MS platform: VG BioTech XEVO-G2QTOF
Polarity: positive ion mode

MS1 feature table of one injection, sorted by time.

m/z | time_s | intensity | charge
834.250 | 283 | 1.3e2 | -
836.277 | 283 | 1.1e2 | -
563.196 | 284 | 2.0e2 | -
450.108 | 284 | 1.7e2 | -
604.239 | 284 | 1.3e2 | -
547.198 | 284 | 2.3e2 | -
191.143 | 284 | 3.4e2 | -
529.187 | 284 | 2.3e2 | -
609.159 | 284 | 2.3e2 | -
169.977 | 284 | 2.1e2 | -
286.133 | 284 | 1.5e2 | -
458.203 | 284 | 1.4e2 | -
818.258 | 284 | 1.3e2 | -
147.930 | 284 | 1.2e2 | -
630.278 | 284 | 1.1e2 | -
90.508 | 284 | 1.1e2 | -
128.951 | 284 | 2.1e2 | -
631.223 | 284 | 1.7e2 | -
499.230 | 284 | 1.6e2 | -
158.004 | 284 | 1.1e2 | -
209.152 | 285 | 4.1e2 | -
439.187 | 285 | 2.0e2 | -
664.195 | 285 | 2.0e2 | -
211.123 | 285 | 1.4e2 | -
634.191 | 285 | 1.3e2 | -
692.219 | 285 | 1.8e2 | -
188.957 | 285 | 1.2e2 | -
439.200 | 285 | 3.5e2 | -
611.183 | 285 | 3.1e2 | 1
634.247 | 285 | 2.9e2 | -
707.247 | 285 | 1.8e2 | -
593.172 | 285 | 1.5e2 | -
877.767 | 285 | 1.1e2 | -
1006.408 | 286 | 2.5e2 | -
1007.157 | 286 | 1.8e2 | -
1342.200 | 286 | 1.8e2 | -
513.210 | 286 | 1.5e2 | -
1006.888 | 286 | 1.4e2 | -
211.132 | 286 | 1.4e2 | -
820.303 | 286 | 3.3e2 | -
1006.639 | 286 | 2.6e2 | -
690.206 | 286 | 1.9e2 | -
450.115 | 286 | 1.6e2 | -
1342.866 | 286 | 1.4e2 | -
211.117 | 286 | 1.3e2 | -
1341.897 | 286 | 1.1e2 | -
1347.184 | 286 | 1.1e2 | -
664.216 | 287 | 1.4e2 | -
111.522 | 287 | 1.2e2 | -
433.116 | 289 | 3.8e2 | 1
604.253 | 289 | 3.6e2 | -
625.166 | 289 | 3.3e2 | -
607.150 | 289 | 3.0e2 | -
777.270 | 289 | 2.7e2 | -
570.266 | 289 | 1.2e2 | -
528.193 | 289 | 2.9e2 | -
169.122 | 289 | 1.8e2 | -
604.272 | 290 | 2.4e2 | -
811.339 | 290 | 1.4e2 | -
245.115 | 290 | 2.0e2 | -
762.267 | 290 | 1.7e2 | -
570.243 | 290 | 1.3e2 | -
551.240 | 291 | 2.7e2 | -
563.428 | 291 | 2.2e2 | -
692.231 | 291 | 2.2e2 | -
837.315 | 291 | 2.1e2 | -
128.948 | 291 | 1.6e2 | -
355.106 | 291 | 1.4e2 | -
543.764 | 291 | 1.4e2 | -
207.151 | 291 | 1.4e2 | -
533.216 | 291 | 1.2e2 | -
810.324 | 291 | 2.3e2 | -
207.162 | 291 | 2.3e2 | -
169.975 | 291 | 2.3e2 | -
810.358 | 291 | 2.2e2 | -
125.096 | 291 | 2.0e2 | -
209.153 | 292 | 3.4e2 | -
808.322 | 292 | 3.2e2 | -
519.115 | 292 | 2.0e2 | -
301.624 | 293 | 2.3e2 | 2
459.222 | 293 | 1.3e2 | -
143.106 | 293 | 1.2e2 | -
553.238 | 293 | 3.6e2 | -
690.234 | 293 | 3.2e2 | -
602.238 | 293 | 1.9e2 | -
184.985 | 293 | 1.8e2 | -
483.220 | 293 | 1.7e2 | -
554.247 | 293 | 3.7e2 | -
110.020 | 293 | 3.1e2 | -
501.210 | 293 | 2.9e2 | -
632.207 | 293 | 2.0e2 | -
1274.415 | 293 | 1.3e2 | -
651.196 | 294 | 3.1e2 | -
163.035 | 294 | 2.6e2 | -
651.245 | 294 | 1.7e2 | -
465.214 | 294 | 1.3e2 | -
188.954 | 294 | 1.2e2 | -
457.199 | 295 | 3.4e2 | -
465.197 | 295 | 1.8e2 | -
545.199 | 295 | 2.0e2 | -
581.233 | 295 | 1.7e2 | -
689.218 | 295 | 1.7e2 | -
529.211 | 295 | 1.6e2 | -
641.372 | 295 | 1.1e2 | -
133.102 | 295 | 2.6e2 | -
421.187 | 295 | 2.6e2 | -
528.188 | 295 | 2.3e2 | -
611.190 | 295 | 1.9e2 | -
531.221 | 295 | 1.7e2 | -
355.102 | 295 | 1.6e2 | -
493.189 | 295 | 1.5e2 | -
619.244 | 297 | 2.4e2 | -
89.509 | 297 | 1.8e2 | -
582.200 | 297 | 1.2e2 | -
549.123 | 297 | 1.2e2 | -
102.031 | 297 | 1.2e2 | -
130.967 | 298 | 3.0e2 | -
171.992 | 298 | 1.1e2 | -
835.266 | 298 | 3.6e2 | 1
112.018 | 298 | 2.5e2 | -
679.267 | 298 | 2.2e2 | -
835.297 | 298 | 3.6e2 | -
627.168 | 298 | 1.7e2 | -
509.191 | 298 | 1.2e2 | -
211.170 | 298 | 1.9e2 | -
153.130 | 298 | 1.6e2 | -
680.257 | 298 | 1.5e2 | -
449.112 | 299 | 3.0e2 | -
630.271 | 299 | 1.8e2 | -
604.247 | 299 | 1.4e2 | -
190.956 | 299 | 1.4e2 | -
613.194 | 299 | 2.0e2 | -
604.277 | 299 | 1.7e2 | -
128.949 | 299 | 1.3e2 | -
604.260 | 300 | 1.7e2 | -
565.216 | 300 | 1.7e2 | -
188.958 | 300 | 1.4e2 | -
355.099 | 300 | 2.5e2 | -
147.931 | 300 | 2.0e2 | -
153.126 | 300 | 1.4e2 | -
158.002 | 300 | 1.2e2 | -
449.103 | 300 | 3.3e2 | -
648.201 | 300 | 3.0e2 | -
237.152 | 300 | 1.2e2 | -
171.144 | 300 | 1.2e2 | -
646.268 | 301 | 1.2e2 | -
586.241 | 301 | 2.2e2 | -
628.148 | 301 | 1.9e2 | -
666.197 | 302 | 2.6e2 | -
1153.364 | 302 | 2.4e2 | -
569.236 | 302 | 1.5e2 | -
439.186 | 302 | 1.2e2 | -
586.252 | 302 | 1.2e2 | -
586.225 | 303 | 1.2e2 | -
666.176 | 304 | 2.6e2 | -
763.150 | 304 | 2.1e2 | -
195.136 | 304 | 2.0e2 | -
209.158 | 304 | 1.6e2 | -
110.020 | 307 | 1.9e2 | -
761.132 | 308 | 2.0e2 | -
485.258 | 308 | 1.1e2 | -
765.127 | 309 | 2.3e2 | -
582.214 | 309 | 2.2e2 | -
1213.307 | 309 | 1.3e2 | -
704.132 | 309 | 1.2e2 | -
646.258 | 311 | 2.0e2 | -
190.956 | 311 | 1.5e2 | -
643.197 | 313 | 3.2e2 | -
555.236 | 313 | 1.7e2 | -
644.192 | 314 | 1.9e2 | -
1118.370 | 314 | 1.7e2 | -
449.193 | 317 | 2.4e2 | -
195.141 | 317 | 2.4e2 | -
761.267 | 317 | 2.1e2 | -
467.230 | 317 | 1.5e2 | -
1120.363 | 318 | 2.7e2 | -
626.188 | 318 | 1.8e2 | -
1022.390 | 319 | 2.2e2 | -
449.116 | 319 | 2.0e2 | -
125.059 | 322 | 1.8e2 | -
672.217 | 322 | 1.7e2 | -
576.293 | 322 | 1.5e2 | -
535.196 | 323 | 1.3e2 | -
167.143 | 323 | 1.2e2 | -
163.035 | 323 | 2.0e2 | -
112.019 | 323 | 1.3e2 | -
613.207 | 324 | 1.5e2 | -
155.110 | 324 | 1.2e2 | -
287.055 | 324 | 3.7e2 | -
503.207 | 324 | 2.6e2 | -
169.088 | 324 | 2.0e2 | -
638.197 | 325 | 3.4e2 | -
495.193 | 325 | 2.0e2 | -
449.239 | 325 | 1.9e2 | -
581.189 | 325 | 1.8e2 | -
467.245 | 325 | 1.8e2 | -
553.218 | 325 | 1.3e2 | -
135.116 | 325 | 1.1e2 | -
763.137 | 326 | 3.5e2 | -
765.141 | 326 | 1.6e2 | -
499.209 | 329 | 3.7e2 | -
155.105 | 329 | 3.3e2 | -
628.151 | 329 | 3.2e2 | -
209.152 | 329 | 2.8e2 | -
765.131 | 329 | 2.8e2 | 1
1133.322 | 329 | 2.2e2 | 1
466.265 | 329 | 1.9e2 | -
1171.323 | 329 | 1.7e2 | -
171.142 | 329 | 1.7e2 | -
1252.342 | 330 | 2.0e2 | -
1073.389 | 330 | 1.7e2 | -
763.109 | 330 | 1.6e2 | -
499.240 | 330 | 1.5e2 | -
500.196 | 330 | 1.5e2 | -
563.190 | 330 | 1.2e2 | -
481.192 | 332 | 1.7e2 | -
765.113 | 332 | 1.7e2 | -
1053.352 | 332 | 1.4e2 | -
163.038 | 333 | 3.8e2 | -
569.234 | 333 | 3.8e2 | -
153.126 | 333 | 1.7e2 | -
761.129 | 334 | 2.7e2 | -
566.224 | 334 | 1.4e2 | -
169.083 | 336 | 2.9e2 | -
1295.164 | 337 | 1.5e2 | -
454.270 | 337 | 1.5e2 | -
672.210 | 337 | 1.4e2 | -
565.226 | 337 | 3.1e2 | -
102.034 | 337 | 1.2e2 | -
675.240 | 338 | 2.3e2 | -
130.968 | 338 | 2.0e2 | -
661.399 | 338 | 1.8e2 | -
543.184 | 338 | 1.3e2 | -
147.930 | 338 | 1.7e2 | -
155.104 | 338 | 1.2e2 | -
190.957 | 338 | 1.1e2 | -
675.230 | 339 | 3.4e2 | -
567.229 | 339 | 2.6e2 | -
643.391 | 339 | 2.1e2 | -
139.114 | 339 | 1.3e2 | -
157.999 | 339 | 1.1e2 | -
967.370 | 339 | 2.8e2 | 2
591.145 | 339 | 1.7e2 | -
169.087 | 339 | 1.4e2 | -
1290.164 | 340 | 3.9e2 | -
579.183 | 340 | 3.5e2 | -
1290.517 | 340 | 2.4e2 | -
1290.827 | 340 | 2.0e2 | -
157.121 | 340 | 1.6e2 | -
184.984 | 340 | 1.5e2 | -
128.947 | 340 | 1.4e2 | -
567.237 | 340 | 1.3e2 | -
967.616 | 340 | 3.2e2 | -
1290.492 | 340 | 3.1e2 | -
110.019 | 340 | 2.6e2 | -
967.135 | 340 | 1.1e2 | -
1290.862 | 340 | 1.9e2 | -
169.976 | 340 | 1.6e2 | -
125.095 | 340 | 1.3e2 | -
1289.815 | 341 | 2.6e2 | -
545.188 | 341 | 2.1e2 | -
173.154 | 341 | 1.6e2 | -
542.258 | 341 | 1.6e2 | -
279.644 | 342 | 1.6e2 | -
153.127 | 342 | 1.4e2 | -
300.655 | 343 | 2.5e2 | -
334.087 | 343 | 1.7e2 | -
657.177 | 343 | 1.2e2 | -
531.208 | 343 | 2.7e2 | -
639.165 | 343 | 2.2e2 | -
513.201 | 343 | 1.9e2 | -
621.166 | 343 | 1.9e2 | -
595.171 | 343 | 1.7e2 | -
111.520 | 343 | 1.6e2 | -
567.207 | 343 | 1.4e2 | -
567.144 | 343 | 1.1e2 | -
565.213 | 345 | 2.2e2 | -
433.172 | 345 | 1.3e2 | -
718.315 | 345 | 1.3e2 | -
186.958 | 345 | 1.2e2 | -
523.195 | 346 | 1.3e2 | -
112.016 | 346 | 3.6e2 | -
127.039 | 346 | 1.1e2 | -
449.233 | 346 | 3.9e2 | -
606.239 | 346 | 3.7e2 | 1
111.023 | 346 | 2.9e2 | -
112.019 | 346 | 2.4e2 | -
431.221 | 347 | 2.5e2 | -
579.185 | 347 | 2.4e2 | -
169.084 | 347 | 2.1e2 | -
449.219 | 347 | 1.4e2 | -
431.211 | 348 | 2.3e2 | -
579.206 | 348 | 1.9e2 | -
614.240 | 348 | 1.6e2 | -
499.225 | 348 | 1.5e2 | -
123.116 | 348 | 1.1e2 | -
493.186 | 349 | 2.7e2 | -
528.217 | 349 | 2.3e2 | -
745.127 | 349 | 2.3e2 | -
1234.345 | 349 | 2.2e2 | -
641.192 | 349 | 2.0e2 | -
632.289 | 349 | 1.9e2 | -
623.179 | 349 | 1.6e2 | -
1154.383 | 349 | 1.5e2 | -
501.189 | 349 | 1.1e2 | -
1141.369 | 350 | 3.5e2 | -
1219.324 | 350 | 2.5e2 | -
465.184 | 350 | 2.2e2 | -
169.122 | 350 | 1.9e2 | -
651.164 | 350 | 1.8e2 | -
497.209 | 350 | 1.3e2 | -
721.109 | 350 | 1.2e2 | -
748.136 | 353 | 1.8e2 | -
745.147 | 353 | 1.5e2 | -
749.122 | 354 | 2.5e2 | -
591.149 | 354 | 2.4e2 | 1
1039.359 | 354 | 1.6e2 | -
501.217 | 354 | 1.3e2 | -
1255.285 | 354 | 1.1e2 | -
395.328 | 355 | 1.4e2 | -
749.147 | 355 | 1.4e2 | -
750.140 | 355 | 1.4e2 | -
203.179 | 355 | 1.3e2 | -
625.381 | 356 | 3.0e2 | -
169.086 | 356 | 1.8e2 | -
567.239 | 356 | 1.6e2 | -
747.153 | 357 | 3.4e2 | -
163.037 | 357 | 2.9e2 | -
355.106 | 357 | 1.4e2 | -
421.235 | 357 | 1.3e2 | -
565.202 | 358 | 3.4e2 | -
662.407 | 358 | 2.2e2 | -
139.110 | 358 | 1.2e2 | -
565.182 | 358 | 1.2e2 | 1
465.230 | 358 | 1.2e2 | -
163.040 | 358 | 2.9e2 | -
747.128 | 358 | 2.4e2 | -
149.930 | 358 | 1.5e2 | -
169.979 | 358 | 1.2e2 | -
389.193 | 359 | 2.2e2 | -
318.675 | 359 | 1.7e2 | -
225.149 | 359 | 1.6e2 | -
153.130 | 360 | 2.2e2 | -
102.033 | 360 | 1.7e2 | -
128.950 | 360 | 1.7e2 | -
355.097 | 360 | 1.6e2 | -
573.265 | 361 | 2.2e2 | -
597.246 | 361 | 1.2e2 | -
1070.406 | 362 | 3.9e2 | -
570.230 | 362 | 3.1e2 | 1
304.563 | 362 | 2.4e2 | -
303.572 | 363 | 3.5e2 | -
611.261 | 363 | 2.2e2 | -
526.217 | 363 | 2.1e2 | -
171.992 | 363 | 1.6e2 | -
523.217 | 363 | 1.3e2 | -
527.205 | 363 | 1.2e2 | -
128.951 | 364 | 2.2e2 | -
186.955 | 364 | 1.8e2 | -
606.241 | 364 | 1.1e2 | -
211.131 | 364 | 2.2e2 | -
90.505 | 364 | 1.8e2 | -
579.218 | 364 | 1.2e2 | -
195.137 | 364 | 1.1e2 | -
623.178 | 365 | 3.3e2 | -
169.975 | 365 | 1.9e2 | -
634.298 | 365 | 2.1e2 | 1
111.523 | 365 | 1.7e2 | -
441.302 | 365 | 1.3e2 | -
537.257 | 365 | 1.1e2 | -
610.167 | 366 | 2.4e2 | -
186.958 | 366 | 1.8e2 | -
622.197 | 366 | 2.8e2 | -
513.223 | 366 | 2.0e2 | -
503.217 | 366 | 1.2e2 | -
190.956 | 366 | 1.2e2 | -
169.973 | 366 | 1.7e2 | -
495.204 | 366 | 1.6e2 | -
582.206 | 366 | 1.5e2 | -
184.981 | 366 | 1.4e2 | -
539.214 | 366 | 1.1e2 | -
449.109 | 367 | 2.4e2 | -
186.955 | 367 | 1.5e2 | -
130.966 | 367 | 2.3e2 | -
558.260 | 367 | 1.3e2 | -
171.992 | 367 | 1.8e2 | -
149.928 | 367 | 1.4e2 | -
355.101 | 367 | 1.8e2 | -
581.210 | 367 | 1.7e2 | 1
110.019 | 367 | 3.4e2 | -
163.035 | 367 | 1.7e2 | -
634.308 | 368 | 2.2e2 | -
229.118 | 368 | 1.9e2 | -
169.976 | 368 | 1.9e2 | -
191.163 | 368 | 1.4e2 | -
389.190 | 368 | 2.7e2 | -
295.229 | 368 | 1.4e2 | -
777.367 | 368 | 1.8e2 | -
184.983 | 368 | 1.7e2 | -
560.298 | 370 | 3.3e2 | -
